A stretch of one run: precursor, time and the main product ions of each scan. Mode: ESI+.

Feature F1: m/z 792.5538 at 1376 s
mz | 493.424 | 519.441 | 521.456 | 547.472 | 549.488 | 575.504 | 711.961
int | 34 | 14 | 100 | 37 | 12 | 13 | 7

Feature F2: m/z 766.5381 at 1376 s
mz | 339.290 | 465.394 | 467.410 | 493.425 | 495.441 | 521.456 | 549.488 | 577.519 | 711.990
int | 5 | 21 | 65 | 100 | 99 | 13 | 38 | 38 | 11

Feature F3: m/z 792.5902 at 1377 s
mz | 493.425 | 519.440 | 521.456 | 547.472 | 549.486 | 575.502
int | 30 | 14 | 100 | 38 | 7 | 10

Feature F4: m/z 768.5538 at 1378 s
mz | 467.409 | 495.440 | 523.472 | 551.503 | 579.534
int | 42 | 100 | 5 | 20 | 23

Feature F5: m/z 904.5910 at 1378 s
mz | 74.097 | 128.141 | 188.827 | 211.887 | 211.901 | 211.910 | 211.918 | 211.927 | 211.935 | 211.943 | 265.221 | 307.950 | 373.973 | 441.970 | 515.793 | 610.049 | 772.060
int | 7 | 5 | 5 | 100 | 52 | 24 | 20 | 17 | 11 | 9 | 5 | 5 | 5 | 5 | 6 | 6 | 6

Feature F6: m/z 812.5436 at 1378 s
mz | 141.922 | 160.074 | 178.227 | 243.260 | 314.934 | 437.149 | 502.476 | 541.257 | 651.847 | 712.715 | 760.755 | 809.332
int | 34 | 33 | 30 | 33 | 40 | 34 | 35 | 34 | 31 | 100 | 34 | 34

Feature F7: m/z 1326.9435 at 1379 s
mz | 211.895 | 523.472 | 535.472
int | 11 | 100 | 100

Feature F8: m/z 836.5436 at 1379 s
mz | 535.470 | 536.476 | 537.478 | 548.476 | 549.480 | 550.490 | 551.493 | 561.485 | 562.492 | 563.498 | 564.506 | 565.510 | 575.500 | 576.506 | 577.510 | 578.522 | 579.524 | 712.624
int | 22 | 55 | 62 | 9 | 9 | 26 | 28 | 10 | 42 | 63 | 72 | 100 | 8 | 44 | 58 | 10 | 22 | 15

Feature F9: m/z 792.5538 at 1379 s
mz | 493.425 | 519.441 | 521.456 | 547.472 | 575.501
int | 24 | 8 | 100 | 43 | 12

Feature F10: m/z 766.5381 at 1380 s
mz | 465.394 | 467.410 | 493.425 | 495.440 | 521.456 | 549.488 | 577.518 | 712.633
int | 21 | 64 | 100 | 83 | 17 | 31 | 42 | 9

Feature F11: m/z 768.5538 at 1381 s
mz | 467.409 | 495.440 | 523.472 | 551.503 | 579.534
int | 40 | 100 | 5 | 19 | 22

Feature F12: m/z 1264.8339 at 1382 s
mz | 169.956 | 186.154 | 277.214 | 278.217 | 379.335 | 380.338 | 526.348 | 631.540 | 655.542 | 656.546 | 717.100 | 813.067 | 1157.175
int | 6 | 5 | 68 | 6 | 10 | 10 | 6 | 11 | 94 | 100 | 34 | 6 | 6

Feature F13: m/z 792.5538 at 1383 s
mz | 493.425 | 519.441 | 521.456 | 547.472 | 549.486 | 575.504 | 712.578
int | 23 | 14 | 100 | 36 | 8 | 14 | 8

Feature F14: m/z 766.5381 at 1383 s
mz | 465.395 | 467.409 | 493.384 | 493.425 | 495.441 | 521.456 | 549.487 | 577.518 | 712.608
int | 21 | 57 | 5 | 100 | 77 | 9 | 29 | 43 | 6

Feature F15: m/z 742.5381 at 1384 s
mz | 59.959 | 63.096 | 83.900 | 91.939 | 108.114 | 114.916 | 182.830 | 213.111 | 282.899 | 468.414 | 469.417 | 528.777 | 546.789 | 654.276 | 712.637
int | 4 | 4 | 5 | 4 | 4 | 5 | 4 | 4 | 4 | 18 | 19 | 55 | 100 | 5 | 12

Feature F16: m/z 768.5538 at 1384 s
mz | 467.409 | 495.440 | 523.474 | 551.503 | 579.533
int | 34 | 100 | 7 | 22 | 17

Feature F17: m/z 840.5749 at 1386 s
mz | 62.906 | 130.996 | 170.816 | 211.884 | 211.900 | 211.911 | 211.922 | 211.930 | 211.940 | 211.949 | 272.305 | 345.232 | 546.788 | 663.221 | 694.100 | 792.177
int | 6 | 6 | 8 | 73 | 100 | 40 | 46 | 47 | 31 | 12 | 7 | 7 | 37 | 8 | 6 | 7

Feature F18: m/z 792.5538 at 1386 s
mz | 493.426 | 519.442 | 521.457 | 547.472 | 549.488 | 575.504 | 712.651
int | 24 | 9 | 100 | 43 | 10 | 12 | 4

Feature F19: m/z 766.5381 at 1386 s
mz | 465.394 | 467.410 | 493.426 | 495.440 | 521.456 | 549.488 | 577.518 | 712.741
int | 23 | 60 | 100 | 75 | 14 | 33 | 42 | 8

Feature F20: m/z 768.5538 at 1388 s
mz | 467.409 | 495.440 | 523.472 | 551.501 | 579.533 | 712.799
int | 33 | 100 | 10 | 22 | 17 | 11

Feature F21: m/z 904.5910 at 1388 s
mz | 74.061 | 74.097 | 410.919 | 449.761 | 517.269 | 712.869 | 780.920 | 886.395
int | 45 | 100 | 4 | 5 | 4 | 14 | 4 | 5

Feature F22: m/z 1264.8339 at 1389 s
mz | 102.034 | 152.920 | 207.792 | 212.081 | 239.801 | 311.210 | 624.086 | 643.541 | 643.598 | 644.545 | 717.092
int | 4 | 5 | 5 | 4 | 4 | 5 | 4 | 89 | 7 | 100 | 24

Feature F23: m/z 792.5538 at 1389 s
mz | 211.886 | 211.900 | 211.917 | 211.925 | 493.425 | 519.440 | 521.456 | 547.472 | 549.489 | 575.503
int | 30 | 33 | 5 | 8 | 26 | 9 | 100 | 45 | 5 | 11

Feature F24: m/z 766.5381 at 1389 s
mz | 382.808 | 465.394 | 467.410 | 493.425 | 495.440 | 521.456 | 549.489 | 577.520 | 621.307 | 712.814
int | 5 | 22 | 63 | 100 | 82 | 19 | 38 | 45 | 5 | 19

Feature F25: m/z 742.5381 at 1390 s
mz | 211.889 | 211.902 | 211.910 | 211.918 | 211.926 | 211.934 | 271.130 | 421.213 | 468.412 | 469.415 | 475.174 | 656.554 | 675.387
int | 100 | 18 | 8 | 8 | 9 | 7 | 4 | 4 | 18 | 7 | 5 | 4 | 5

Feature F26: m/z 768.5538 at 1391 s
mz | 467.409 | 494.427 | 495.441 | 496.441 | 497.448 | 523.472 | 551.504 | 579.533 | 712.581
int | 35 | 5 | 100 | 5 | 5 | 5 | 24 | 19 | 12

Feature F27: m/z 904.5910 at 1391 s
mz | 74.061 | 74.097 | 87.938 | 219.109 | 382.389 | 473.732 | 605.534 | 712.623 | 712.689
int | 39 | 100 | 4 | 4 | 4 | 6 | 4 | 9 | 8

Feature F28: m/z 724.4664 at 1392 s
mz | 90.977 | 177.794 | 211.889 | 211.902 | 211.910 | 211.919 | 211.927 | 211.935 | 211.943 | 350.863 | 557.843
int | 9 | 4 | 100 | 22 | 21 | 9 | 8 | 8 | 6 | 4 | 4

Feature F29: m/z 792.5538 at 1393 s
mz | 493.426 | 519.440 | 521.457 | 547.472 | 549.488 | 575.502 | 712.589
int | 26 | 14 | 100 | 38 | 4 | 11 | 7

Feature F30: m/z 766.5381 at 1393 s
mz | 211.887 | 211.901 | 211.909 | 211.917 | 211.926 | 211.934 | 211.942 | 465.394 | 467.409 | 493.425 | 495.440 | 521.457 | 549.489 | 577.518
int | 63 | 24 | 15 | 8 | 7 | 5 | 4 | 19 | 54 | 100 | 80 | 6 | 33 | 42

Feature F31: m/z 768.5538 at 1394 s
mz | 467.409 | 469.417 | 495.440 | 496.441 | 551.502 | 579.532 | 712.663 | 712.726
int | 24 | 5 | 100 | 4 | 18 | 13 | 10 | 4

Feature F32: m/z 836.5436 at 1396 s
mz | 535.472 | 537.487 | 549.487 | 551.503 | 563.503 | 565.519 | 577.519 | 591.533 | 712.651
int | 14 | 40 | 30 | 10 | 100 | 25 | 55 | 6 | 5

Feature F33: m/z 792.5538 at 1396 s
mz | 493.423 | 519.442 | 521.456 | 547.472 | 549.487 | 575.501 | 712.569
int | 21 | 9 | 100 | 32 | 5 | 14 | 9

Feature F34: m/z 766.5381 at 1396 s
mz | 465.393 | 467.410 | 493.425 | 495.441 | 521.455 | 549.489 | 577.519 | 601.588 | 712.571
int | 27 | 47 | 100 | 88 | 13 | 32 | 41 | 4 | 10

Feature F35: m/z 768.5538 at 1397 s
mz | 211.872 | 211.881 | 211.896 | 211.906 | 211.916 | 211.925 | 211.934 | 211.942 | 467.409 | 494.429 | 495.440 | 523.470 | 551.504 | 579.534
int | 4 | 23 | 79 | 19 | 14 | 16 | 17 | 7 | 36 | 5 | 100 | 5 | 26 | 23

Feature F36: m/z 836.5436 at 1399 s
mz | 535.472 | 537.487 | 549.488 | 551.504 | 563.503 | 565.519 | 577.519 | 591.532
int | 20 | 38 | 21 | 15 | 100 | 21 | 58 | 4

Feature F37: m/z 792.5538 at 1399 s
mz | 493.425 | 519.442 | 521.456 | 547.472 | 549.489 | 575.503 | 712.047
int | 29 | 6 | 100 | 41 | 6 | 16 | 10

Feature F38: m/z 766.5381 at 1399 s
mz | 465.394 | 467.409 | 493.425 | 495.440 | 521.455 | 537.581 | 549.488 | 577.519 | 712.067
int | 23 | 46 | 100 | 70 | 16 | 4 | 38 | 44 | 13

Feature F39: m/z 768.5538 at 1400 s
mz | 467.409 | 494.429 | 495.440 | 523.472 | 551.502 | 579.534 | 712.665
int | 39 | 5 | 100 | 6 | 21 | 19 | 13

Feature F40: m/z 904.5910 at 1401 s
mz | 103.868 | 133.952 | 476.262 | 577.508 | 603.532 | 604.539 | 605.541 | 632.568 | 633.572 | 633.891 | 649.433 | 712.164
int | 5 | 5 | 5 | 8 | 19 | 77 | 100 | 11 | 8 | 6 | 6 | 23

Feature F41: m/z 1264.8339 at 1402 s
mz | 170.100 | 211.872 | 211.894 | 211.917 | 211.929 | 211.941 | 289.345 | 289.861 | 299.274 | 405.260 | 412.357 | 541.322 | 613.779 | 768.563 | 927.687 | 1063.002
int | 5 | 5 | 45 | 35 | 100 | 32 | 4 | 4 | 5 | 5 | 6 | 4 | 5 | 6 | 6 | 5

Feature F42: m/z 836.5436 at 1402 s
mz | 535.472 | 537.488 | 549.488 | 551.503 | 563.503 | 565.519 | 577.519 | 591.535
int | 17 | 34 | 21 | 15 | 100 | 17 | 51 | 6

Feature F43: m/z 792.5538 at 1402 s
mz | 76.923 | 107.924 | 171.951 | 493.425 | 519.440 | 521.456 | 524.297 | 547.473 | 575.501 | 604.348 | 711.982
int | 4 | 4 | 4 | 26 | 7 | 100 | 4 | 45 | 19 | 4 | 7

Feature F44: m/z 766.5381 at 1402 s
mz | 183.175 | 321.058 | 362.217 | 397.073 | 465.395 | 467.410 | 493.425 | 495.441 | 499.219 | 521.456 | 549.489 | 577.519 | 712.053
int | 5 | 4 | 5 | 4 | 21 | 53 | 100 | 67 | 4 | 8 | 41 | 41 | 8

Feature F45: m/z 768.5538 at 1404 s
mz | 112.933 | 299.033 | 338.202 | 344.859 | 440.728 | 467.409 | 495.440 | 551.502 | 579.535 | 712.733 | 712.794 | 748.495
int | 4 | 5 | 4 | 4 | 5 | 36 | 100 | 18 | 19 | 12 | 5 | 5

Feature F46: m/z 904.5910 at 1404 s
mz | 211.894 | 603.534 | 604.538 | 605.541 | 633.572
int | 7 | 23 | 84 | 100 | 4

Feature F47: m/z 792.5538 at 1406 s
mz | 59.952 | 70.913 | 97.112 | 102.116 | 254.024 | 493.425 | 505.900 | 519.442 | 521.456 | 547.473 | 547.514 | 549.488 | 566.538 | 579.693 | 712.584
int | 6 | 6 | 5 | 6 | 6 | 40 | 6 | 9 | 100 | 51 | 6 | 8 | 7 | 6 | 25

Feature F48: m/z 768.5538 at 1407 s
mz | 66.000 | 67.007 | 214.160 | 314.149 | 445.821 | 467.408 | 495.441 | 523.472 | 551.503 | 579.532 | 584.277 | 626.274 | 712.579 | 720.770
int | 5 | 4 | 4 | 5 | 5 | 41 | 100 | 7 | 28 | 20 | 5 | 4 | 11 | 4

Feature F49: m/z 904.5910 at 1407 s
mz | 265.252 | 603.533 | 604.538 | 605.541 | 607.556
int | 4 | 26 | 86 | 100 | 4

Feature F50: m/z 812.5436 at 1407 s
mz | 211.893 | 211.914 | 211.923 | 211.939 | 211.947 | 442.188
int | 100 | 12 | 13 | 10 | 6 | 4

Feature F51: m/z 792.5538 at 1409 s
mz | 70.966 | 266.702 | 377.407 | 396.334 | 403.428 | 493.424 | 519.439 | 521.456 | 528.459 | 547.473 | 549.487 | 591.174 | 624.047 | 712.584 | 744.727 | 787.380 | 790.386
int | 4 | 5 | 5 | 9 | 5 | 28 | 7 | 100 | 6 | 34 | 8 | 5 | 6 | 20 | 6 | 6 | 6

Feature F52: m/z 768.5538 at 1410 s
mz | 163.876 | 467.410 | 495.440 | 495.477 | 523.469 | 551.503 | 579.534 | 712.595 | 712.664
int | 4 | 29 | 100 | 6 | 4 | 16 | 20 | 7 | 6

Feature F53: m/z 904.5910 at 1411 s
mz | 602.523 | 603.533 | 604.538 | 605.541 | 606.552 | 607.555 | 632.567
int | 7 | 30 | 89 | 100 | 6 | 7 | 4

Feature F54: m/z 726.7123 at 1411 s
mz | 132.931 | 188.779 | 211.884 | 211.898 | 211.908 | 211.917 | 211.926 | 211.935 | 211.943 | 211.952 | 219.027 | 232.956 | 242.902 | 369.351 | 402.026 | 656.373
int | 7 | 6 | 75 | 100 | 33 | 22 | 31 | 21 | 14 | 8 | 6 | 6 | 6 | 10 | 6 | 6

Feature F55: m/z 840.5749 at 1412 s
mz | 211.895 | 211.907 | 211.916 | 211.925 | 211.934 | 211.942 | 211.951 | 546.787 | 553.507 | 566.519 | 567.526
int | 100 | 17 | 15 | 20 | 16 | 9 | 5 | 19 | 5 | 4 | 7

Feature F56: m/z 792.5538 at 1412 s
mz | 64.928 | 67.089 | 83.044 | 104.125 | 216.029 | 250.007 | 289.142 | 366.771 | 395.330 | 396.334 | 493.425 | 493.932 | 521.457 | 547.471 | 549.489 | 677.926 | 712.695
int | 6 | 5 | 6 | 6 | 6 | 6 | 6 | 6 | 9 | 7 | 26 | 8 | 100 | 45 | 12 | 7 | 20

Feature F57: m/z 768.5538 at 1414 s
mz | 107.967 | 108.081 | 467.410 | 495.441 | 523.472 | 551.501 | 579.533 | 712.823
int | 4 | 5 | 32 | 100 | 6 | 18 | 15 | 6

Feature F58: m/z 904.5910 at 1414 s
mz | 176.822 | 367.132 | 603.534 | 604.538 | 605.541 | 606.552 | 633.572 | 651.875 | 712.846 | 712.908
int | 4 | 4 | 30 | 82 | 100 | 5 | 5 | 4 | 12 | 5

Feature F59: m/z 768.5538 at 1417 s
mz | 64.970 | 76.944 | 184.095 | 467.409 | 495.440 | 544.697 | 551.503 | 579.536 | 712.568
int | 4 | 4 | 4 | 28 | 100 | 5 | 23 | 16 | 16

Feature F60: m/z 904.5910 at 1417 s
mz | 493.426 | 549.488 | 575.502 | 577.518 | 603.534 | 605.550 | 631.565 | 633.582 | 659.597 | 687.627
int | 8 | 12 | 6 | 20 | 52 | 100 | 22 | 29 | 5 | 5

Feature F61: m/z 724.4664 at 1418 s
mz | 51.000 | 94.093 | 113.948 | 210.839 | 211.876 | 211.898 | 211.917 | 211.929 | 211.941 | 306.271 | 428.165 | 468.012 | 590.751 | 641.686
int | 6 | 6 | 6 | 5 | 12 | 57 | 39 | 100 | 42 | 5 | 7 | 6 | 7 | 6

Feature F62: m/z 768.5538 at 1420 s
mz | 61.944 | 87.107 | 120.946 | 176.183 | 193.857 | 241.757 | 275.942 | 467.408 | 495.441 | 523.471 | 551.504 | 579.534 | 579.758 | 712.657 | 712.719
int | 4 | 4 | 5 | 4 | 5 | 4 | 4 | 36 | 100 | 7 | 22 | 10 | 5 | 6 | 10

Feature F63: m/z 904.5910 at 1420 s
mz | 547.472 | 575.503 | 603.534 | 605.550 | 633.581
int | 4 | 7 | 53 | 100 | 15

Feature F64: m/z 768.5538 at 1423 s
mz | 211.893 | 211.906 | 211.914 | 211.923 | 211.932 | 211.940 | 211.949 | 239.738 | 467.410 | 495.441 | 551.502 | 577.589 | 579.534 | 681.431
int | 100 | 13 | 16 | 13 | 16 | 13 | 6 | 4 | 28 | 86 | 6 | 4 | 7 | 5

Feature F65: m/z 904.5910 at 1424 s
mz | 547.471 | 575.503 | 603.534 | 605.550 | 633.581
int | 4 | 7 | 53 | 100 | 14

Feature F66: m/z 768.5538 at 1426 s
mz | 163.835 | 349.726 | 467.409 | 495.440 | 551.504 | 571.525 | 579.533 | 712.690
int | 4 | 5 | 25 | 100 | 19 | 5 | 6 | 19

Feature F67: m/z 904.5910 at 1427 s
mz | 265.253 | 547.472 | 575.503 | 603.534 | 605.550 | 633.581
int | 4 | 4 | 8 | 57 | 100 | 16

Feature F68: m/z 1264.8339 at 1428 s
mz | 181.976 | 211.891 | 211.905 | 211.916 | 211.925 | 211.934 | 211.943 | 211.952 | 274.230 | 483.072 | 627.644 | 634.780
int | 4 | 100 | 24 | 23 | 29 | 25 | 17 | 5 | 5 | 5 | 5 | 5

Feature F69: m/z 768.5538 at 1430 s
mz | 103.909 | 268.126 | 277.990 | 315.224 | 331.093 | 457.528 | 467.409 | 495.440 | 507.112 | 549.128 | 551.501 | 579.535 | 712.802
int | 5 | 6 | 6 | 6 | 6 | 6 | 22 | 100 | 6 | 8 | 23 | 11 | 25

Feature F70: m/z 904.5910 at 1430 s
mz | 211.891 | 211.931 | 575.503 | 603.534 | 605.550 | 633.581
int | 6 | 4 | 6 | 50 | 100 | 15

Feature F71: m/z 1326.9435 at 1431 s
mz | 211.879 | 211.898 | 211.920 | 211.932 | 211.943 | 523.472 | 535.472
int | 5 | 15 | 14 | 26 | 8 | 93 | 100

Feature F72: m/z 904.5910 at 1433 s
mz | 577.517 | 603.535 | 605.550 | 633.580 | 712.624
int | 5 | 60 | 100 | 14 | 7

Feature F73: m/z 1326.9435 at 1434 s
mz | 523.472 | 535.472 | 674.592 | 675.596 | 712.701
int | 100 | 98 | 13 | 14 | 5

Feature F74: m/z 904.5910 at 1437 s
mz | 575.502 | 577.519 | 601.258 | 603.534 | 605.550 | 633.581 | 712.731
int | 7 | 5 | 4 | 55 | 100 | 15 | 16

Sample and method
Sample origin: Saccharomyces cerevisiae
Acquired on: Q Exactive
Method: LC-MS PRM, Q Exactive HF, C18 reverse phase
Material: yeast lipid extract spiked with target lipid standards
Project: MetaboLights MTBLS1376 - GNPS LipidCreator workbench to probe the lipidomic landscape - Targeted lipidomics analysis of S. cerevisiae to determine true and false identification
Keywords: GNPS Metabolomics MetaboLights
